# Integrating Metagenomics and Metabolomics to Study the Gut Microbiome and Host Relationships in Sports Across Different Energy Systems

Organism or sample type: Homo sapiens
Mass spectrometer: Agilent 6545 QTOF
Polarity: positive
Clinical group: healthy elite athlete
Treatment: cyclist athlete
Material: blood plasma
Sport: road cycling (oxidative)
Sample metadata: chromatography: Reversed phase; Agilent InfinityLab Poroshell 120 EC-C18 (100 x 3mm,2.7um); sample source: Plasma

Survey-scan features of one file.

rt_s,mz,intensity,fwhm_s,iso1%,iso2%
869,804.659,1.5e3,8,-,-
869,309.204,1.3e3,10,-,-
869,543.430,1.2e3,17,-,-
870,100.957,6.8e3,133,-,-
870,379.264,2.4e3,3,-,-
870,854.465,1.8e3,21,-,-
870,339.381,1.8e3,7,-,-
870,611.365,1.4e3,22,-,-
870,794.507,1.3e3,7,-,-
871,565.411,3.3e3,8,52,-
871,321.315,3.2e3,12,-,-
871,496.437,2.7e3,14,-,-
871,719.540,1.8e3,21,-,-
871,607.444,1.7e3,13,-,-
871,726.545,1.6e3,28,-,-
871,551.467,1.6e3,23,-,-
871,282.280,1.3e3,6,-,-
872,478.330,5.0e3,108,-,-
872,533.382,2.8e3,8,-,-
872,263.238,1.8e3,13,-,-
872,256.299,1.7e3,12,-,-
872,887.506,1.5e3,45,-,-
872,533.457,1.5e3,27,-,-
872,75.954,1.3e3,36,-,-
873,684.563,2.5e3,19,-,-
874,543.399,3.6e3,12,68,-
874,890.525,1.7e3,42,-,-
874,848.561,1.3e3,11,-,-
874,952.481,1.2e3,15,-,-
875,552.404,4.4e3,7,-,-
875,507.273,3.8e3,4,-,-
875,822.598,2.4e3,26,-,-
876,338.377,6.7e3,7,-,-
876,340.349,3.2e3,12,-,-
876,678.551,2.9e3,34,-,-
876,507.366,2.0e3,14,-,-
876,236.238,1.7e3,15,-,-
877,336.326,6.0e3,12,31,-
877,390.314,3.1e3,9,-,-
877,412.295,2.4e3,10,-,-
877,376.319,2.0e3,8,-,-
877,184.099,1.6e3,42,-,-
877,774.653,1.3e3,17,-,-
877,880.534,1.3e3,7,-,-
878,781.617,3.3e3,19,-,-
878,531.346,1.6e3,8,-,-
878,559.398,1.4e3,4,-,-
878,680.486,1.3e3,12,-,-
879,754.575,6.7e3,15,-,-
879,797.452,3.5e3,34,-,-
879,835.667,3.0e3,9,-,-
879,519.405,2.8e3,4,-,-
879,717.590,2.7e3,37,-,-
879,521.386,2.6e3,13,48,-
879,105.034,1.8e3,16,-,-
879,921.457,1.8e3,56,-,-
879,764.598,1.6e3,13,-,-
879,506.361,1.6e3,12,-,-
880,161.097,4.1e3,5,-,-
880,821.585,1.9e3,35,-,-
880,340.395,1.8e3,16,-,-
880,353.248,1.7e3,6,-,-
880,878.465,1.6e3,36,-,-
880,811.725,1.6e3,8,-,-
880,775.604,1.6e3,37,-,-
880,165.091,1.3e3,8,-,-
881,135.044,5.7e3,22,-,-
881,378.298,4.4e3,5,-,-
881,102.091,2.0e3,5,-,-
881,499.373,2.0e3,12,-,-
881,834.288,1.3e3,10,-,-
882,310.330,2.2e3,12,-,-
882,479.335,2.0e3,15,-,-
882,788.351,1.7e3,20,-,-
882,826.555,1.5e3,8,-,-
882,865.515,1.4e3,31,-,-
882,866.520,1.3e3,6,-,-
883,787.661,7.3e3,9,-,-
883,776.522,3.6e3,65,-,-
883,750.544,2.0e3,52,-,-
883,713.501,1.9e3,34,-,-
883,745.557,1.9e3,15,-,-
883,853.555,1.8e3,50,-,-
884,510.453,4.2e3,5,-,-
884,790.615,3.3e3,10,-,-
884,832.637,2.6e3,14,-,-
884,420.320,1.7e3,14,-,-
884,890.497,1.7e3,23,63,-
884,150.027,1.6e3,26,-,-
884,163.075,1.6e3,14,-,-
884,789.558,1.5e3,7,-,-
884,800.578,1.3e3,11,-,-
885,798.454,2.5e3,30,-,-
885,755.609,2.1e3,11,-,-
885,777.470,1.4e3,19,-,-
885,520.436,1.3e3,9,-,-
886,640.537,3.1e3,17,46,-
886,751.550,1.7e3,48,-,-
886,854.464,1.6e3,23,-,-
886,702.563,1.5e3,11,-,-
